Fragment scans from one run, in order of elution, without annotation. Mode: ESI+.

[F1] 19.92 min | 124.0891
m/e | intensity [%]
83.0605 | 5
122.0965 | 30
124.0872 | 100

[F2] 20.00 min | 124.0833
m/e | intensity [%]
82.0647 | 4
83.0600 | 4
122.0967 | 33
124.0873 | 100

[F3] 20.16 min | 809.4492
m/e | intensity [%]
329.0272 | 5
583.4368 | 7
809.4456 | 100

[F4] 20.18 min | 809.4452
m/e | intensity [%]
329.0269 | 4
809.4452 | 100

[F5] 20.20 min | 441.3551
m/e | intensity [%]
441.3543 | 100

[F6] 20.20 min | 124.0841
m/e | intensity [%]
83.0606 | 4
106.0654 | 4
122.0965 | 32
124.0871 | 100

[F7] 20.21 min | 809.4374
m/e | intensity [%]
329.0273 | 6
809.4451 | 100

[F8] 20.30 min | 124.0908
m/e | intensity [%]
82.0652 | 2
83.0602 | 5
122.0965 | 29
124.0869 | 100

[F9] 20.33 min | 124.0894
m/e | intensity [%]
77.0380 | 2
79.0540 | 2
83.0604 | 6
122.0966 | 28
124.0871 | 100

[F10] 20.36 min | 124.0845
m/e | intensity [%]
83.0607 | 6
106.0648 | 3
122.0967 | 35
124.0871 | 100

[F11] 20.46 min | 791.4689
m/e | intensity [%]
195.0035 | 15
226.9523 | 5
489.2440 | 9
791.4689 | 100

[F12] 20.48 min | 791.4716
m/e | intensity [%]
195.0033 | 22
226.9518 | 5
489.2457 | 6
791.4696 | 100

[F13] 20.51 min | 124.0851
m/e | intensity [%]
83.0605 | 6
106.0658 | 2
122.0967 | 24
124.0872 | 100

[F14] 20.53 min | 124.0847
m/e | intensity [%]
79.0535 | 3
83.0604 | 5
106.0645 | 2
122.0967 | 25
124.0872 | 100

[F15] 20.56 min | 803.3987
m/e | intensity [%]
184.0738 | 9
226.9511 | 5
735.4157 | 6
803.3969 | 100

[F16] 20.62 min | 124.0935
m/e | intensity [%]
64.9267 | 9
79.0545 | 14
83.0604 | 15
122.0969 | 100

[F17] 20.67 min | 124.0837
m/e | intensity [%]
83.0606 | 5
122.0965 | 36
124.0872 | 100

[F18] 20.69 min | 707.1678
m/e | intensity [%]
707.1690 | 100
707.4919 | 4

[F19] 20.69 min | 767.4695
m/e | intensity [%]
90.9771 | 11
226.9520 | 20
489.2467 | 5
519.2961 | 5
765.4624 | 6
767.4709 | 100

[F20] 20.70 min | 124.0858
m/e | intensity [%]
82.0653 | 3
83.0604 | 6
106.0653 | 4
122.0966 | 43
124.0872 | 100

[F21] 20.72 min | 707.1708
m/e | intensity [%]
226.9523 | 5
707.1691 | 100

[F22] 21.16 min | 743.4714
m/e | intensity [%]
90.9770 | 5
184.0737 | 5
195.0040 | 33
226.9515 | 8
265.9632 | 6
489.2455 | 8
743.4709 | 100

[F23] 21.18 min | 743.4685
m/e | intensity [%]
195.0034 | 27
226.9527 | 11
265.9629 | 5
489.2469 | 6
743.4708 | 100

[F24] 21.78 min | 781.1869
m/e | intensity [%]
226.9509 | 5
265.9622 | 3
781.1874 | 100

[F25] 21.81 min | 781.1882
m/e | intensity [%]
226.9513 | 8
781.1862 | 100

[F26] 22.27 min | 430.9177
m/e | intensity [%]
90.9768 | 61
158.9641 | 77
226.9516 | 100
227.9547 | 5
429.3184 | 25

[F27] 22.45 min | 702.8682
m/e | intensity [%]
90.9767 | 33
158.9640 | 7
226.9518 | 100
227.9557 | 5
294.9393 | 9
362.9262 | 25
430.9133 | 8

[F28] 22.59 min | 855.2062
m/e | intensity [%]
90.9771 | 5
226.9523 | 13
855.2053 | 100

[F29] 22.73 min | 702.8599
m/e | intensity [%]
90.9767 | 31
158.9641 | 9
226.9516 | 100
227.9561 | 4
294.9387 | 9
362.9268 | 21
430.9133 | 6

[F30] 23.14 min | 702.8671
m/e | intensity [%]
90.9767 | 29
158.9642 | 5
226.9513 | 100
294.9387 | 11
362.9264 | 26
430.9141 | 8

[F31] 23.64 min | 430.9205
m/e | intensity [%]
90.9768 | 61
158.9642 | 84
226.9518 | 100
227.9552 | 7
429.3193 | 27

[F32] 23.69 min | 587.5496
m/e | intensity [%]
226.9513 | 4
587.5484 | 100

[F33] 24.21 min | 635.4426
m/e | intensity [%]
90.9770 | 25
158.9643 | 10
226.9515 | 100
227.9551 | 4
294.9396 | 6
362.9254 | 14
633.4548 | 4
635.4432 | 15

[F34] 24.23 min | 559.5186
m/e | intensity [%]
559.5167 | 100

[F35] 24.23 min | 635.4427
m/e | intensity [%]
90.9767 | 24
158.9641 | 10
226.9517 | 100
294.9392 | 4
362.9271 | 12
633.4540 | 4
635.4431 | 13

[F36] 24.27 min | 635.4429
m/e | intensity [%]
90.9768 | 31
158.9647 | 8
226.9520 | 100
227.9550 | 6
294.9405 | 5
362.9268 | 11
633.4565 | 6
635.4429 | 13

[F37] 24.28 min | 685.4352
m/e | intensity [%]
226.9514 | 3
685.4365 | 100

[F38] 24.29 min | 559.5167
m/e | intensity [%]
559.3839 | 4
559.5184 | 100

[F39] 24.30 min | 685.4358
m/e | intensity [%]
226.9513 | 2
685.4359 | 100

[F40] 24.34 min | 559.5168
m/e | intensity [%]
559.5174 | 100

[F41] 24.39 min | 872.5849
m/e | intensity [%]
433.2384 | 23
445.2016 | 28
446.2083 | 23
459.2177 | 35
460.2250 | 57
461.2313 | 50
533.2546 | 49
534.2581 | 22
593.2753 | 44
872.5767 | 100

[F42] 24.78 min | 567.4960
m/e | intensity [%]
90.9768 | 20
158.9655 | 10
226.9522 | 100
362.9292 | 5
567.4954 | 12

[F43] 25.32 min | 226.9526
m/e | intensity [%]
62.9290 | 7
90.9766 | 100
162.9931 | 8
172.9877 | 12

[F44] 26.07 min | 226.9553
m/e | intensity [%]
90.9769 | 100
162.9933 | 11
172.9886 | 7
174.9863 | 5

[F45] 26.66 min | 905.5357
m/e | intensity [%]
459.2173 | 20
479.1641 | 33
493.1779 | 27
494.1855 | 31
495.1898 | 27
567.2156 | 50
627.2358 | 55
628.2388 | 27
629.2349 | 20
905.5331 | 100

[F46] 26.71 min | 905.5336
m/e | intensity [%]
459.2173 | 17
479.1632 | 22
493.1780 | 21
494.1863 | 29
495.1903 | 15
567.2155 | 37
627.2351 | 52
628.2377 | 19
629.2333 | 16
905.5324 | 100

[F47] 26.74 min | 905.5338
m/e | intensity [%]
479.1629 | 29
493.1786 | 24
494.1862 | 29
495.1923 | 25
567.2162 | 45
568.2190 | 18
627.2368 | 61
628.2389 | 21
629.2344 | 18
905.5342 | 100

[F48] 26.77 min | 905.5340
m/e | intensity [%]
459.2178 | 21
479.1643 | 25
493.1798 | 24
494.1861 | 31
495.1923 | 21
567.2164 | 41
568.2200 | 17
627.2375 | 56
628.2387 | 23
905.5356 | 100

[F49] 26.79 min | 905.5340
m/e | intensity [%]
459.2169 | 25
479.1634 | 31
493.1789 | 29
494.1849 | 33
495.1919 | 25
567.2154 | 48
627.2364 | 59
628.2376 | 19
629.2350 | 16
905.5336 | 100

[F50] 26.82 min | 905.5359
m/e | intensity [%]
459.2167 | 21
479.1620 | 35
493.1779 | 30
494.1843 | 43
495.1907 | 28
567.2153 | 47
627.2360 | 53
628.2385 | 20
629.2338 | 19
905.5326 | 100

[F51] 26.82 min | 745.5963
m/e | intensity [%]
226.9529 | 5
745.5938 | 100

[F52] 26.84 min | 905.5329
m/e | intensity [%]
459.2176 | 18
479.1622 | 31
493.1779 | 29
494.1852 | 37
495.1903 | 26
567.2148 | 49
568.2180 | 18
627.2355 | 60
628.2386 | 21
905.5330 | 100

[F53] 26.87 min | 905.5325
m/e | intensity [%]
459.2172 | 24
479.1631 | 30
493.1785 | 29
494.1850 | 39
495.1909 | 26
567.2153 | 53
627.2366 | 65
628.2382 | 23
629.2333 | 19
905.5333 | 100

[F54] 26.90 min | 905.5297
m/e | intensity [%]
459.2180 | 26
479.1632 | 38
493.1788 | 32
494.1858 | 42
495.1919 | 29
567.2154 | 57
627.2369 | 62
628.2393 | 27
629.2347 | 23
905.5338 | 100

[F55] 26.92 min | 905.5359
m/e | intensity [%]
459.2175 | 20
479.1623 | 23
493.1788 | 24
494.1847 | 30
495.1904 | 21
567.2157 | 41
627.2360 | 58
628.2385 | 22
629.2345 | 17
905.5334 | 100

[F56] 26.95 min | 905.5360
m/e | intensity [%]
459.2174 | 23
479.1627 | 32
493.1786 | 27
494.1855 | 38
495.1902 | 24
567.2147 | 48
627.2361 | 60
628.2379 | 21
629.2338 | 20
905.5332 | 100

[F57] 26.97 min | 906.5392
m/e | intensity [%]
459.2168 | 39
479.1623 | 44
493.1784 | 43
494.1847 | 58
495.1897 | 42
567.2150 | 70
627.2357 | 94
628.2381 | 42
629.2337 | 39
906.5357 | 100

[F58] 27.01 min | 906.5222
m/e | intensity [%]
459.2183 | 38
479.1637 | 50
493.1794 | 46
494.1864 | 64
495.1905 | 46
567.2156 | 83
568.2188 | 33
627.2368 | 100
628.2387 | 41
629.2359 | 39

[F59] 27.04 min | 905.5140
m/e | intensity [%]
459.2174 | 38
479.1630 | 56
493.1786 | 49
494.1855 | 60
495.1917 | 45
567.2159 | 83
568.2188 | 32
569.2141 | 33
627.2361 | 100
628.2387 | 38

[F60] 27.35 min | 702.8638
m/e | intensity [%]
90.9768 | 41
158.9641 | 12
226.9517 | 100
227.9550 | 3
294.9390 | 12
362.9267 | 22
430.9147 | 7

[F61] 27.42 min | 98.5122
m/e | intensity [%]
55.9341 | 11
72.9371 | 39
77.9987 | 44
78.9989 | 9
81.9375 | 21
82.9966 | 17
87.0040 | 100
88.0043 | 22
96.0095 | 19
97.0096 | 14

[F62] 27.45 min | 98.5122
m/e | intensity [%]
55.9344 | 9
72.9371 | 42
77.9987 | 40
78.9991 | 7
81.9375 | 21
82.9964 | 18
87.0041 | 100
88.0042 | 13
96.0094 | 15
97.0095 | 8

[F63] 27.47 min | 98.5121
m/e | intensity [%]
68.9935 | 11
72.9372 | 26
77.9988 | 56
78.9989 | 5
81.9376 | 17
82.9967 | 28
87.0042 | 100
88.0044 | 11
96.0095 | 17
97.0092 | 6

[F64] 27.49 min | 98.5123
m/e | intensity [%]
55.9344 | 6
68.9934 | 10
72.9372 | 27
77.9988 | 53
78.9991 | 6
81.9375 | 15
82.9966 | 27
87.0042 | 100
88.0042 | 7
96.0095 | 16

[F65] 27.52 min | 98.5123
m/e | intensity [%]
55.9345 | 6
68.9935 | 8
72.9372 | 28
77.9989 | 59
81.9374 | 19
82.9967 | 30
86.0064 | 6
87.0041 | 100
88.0044 | 8
96.0094 | 15

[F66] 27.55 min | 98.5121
m/e | intensity [%]
68.9936 | 9
72.9373 | 28
77.9989 | 59
81.9377 | 16
82.9966 | 29
86.0065 | 5
87.0042 | 100
88.0043 | 7
96.0097 | 16
96.9999 | 5

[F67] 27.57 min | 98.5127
m/e | intensity [%]
55.9345 | 9
68.9937 | 8
72.9372 | 43
77.9988 | 62
81.9376 | 25
82.9967 | 27
86.0064 | 7
87.0042 | 100
88.0047 | 8
96.0096 | 19

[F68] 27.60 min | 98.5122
m/e | intensity [%]
55.9345 | 5
68.9933 | 8
72.9372 | 28
77.9988 | 50
81.9375 | 17
82.9966 | 27
86.0064 | 5
87.0041 | 100
88.0046 | 6
96.0094 | 16

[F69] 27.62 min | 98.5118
m/e | intensity [%]
68.9938 | 9
72.9371 | 27
77.9988 | 50
81.9376 | 15
82.9966 | 26
86.0066 | 5
87.0041 | 100
88.0044 | 7
96.0095 | 15
96.9999 | 4

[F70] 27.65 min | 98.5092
m/e | intensity [%]
55.9345 | 5
68.9935 | 8
72.9372 | 28
77.9987 | 50
81.9374 | 15
82.9966 | 25
86.0065 | 4
87.0040 | 100
88.0044 | 5
96.0095 | 17

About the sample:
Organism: Pseudo-nitzschia multistriata
Acquired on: Bruker Daltonics maXis series
Study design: The marine diatom Pseudo-nitzschia multistriata was studied during sexual reproduction. Vegetative monocultures of two opposite mating types were compared with mixed cultures (cross) at three harvest times. Cell extracts were profiled by untargeted LC-MS/MS.
Material: cell pellet endo-metabolites
Medium: artificial sea water
Project: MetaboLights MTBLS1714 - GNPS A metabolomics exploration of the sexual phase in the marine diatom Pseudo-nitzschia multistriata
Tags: GNPS Metabolomics MetaboLights
MassIVE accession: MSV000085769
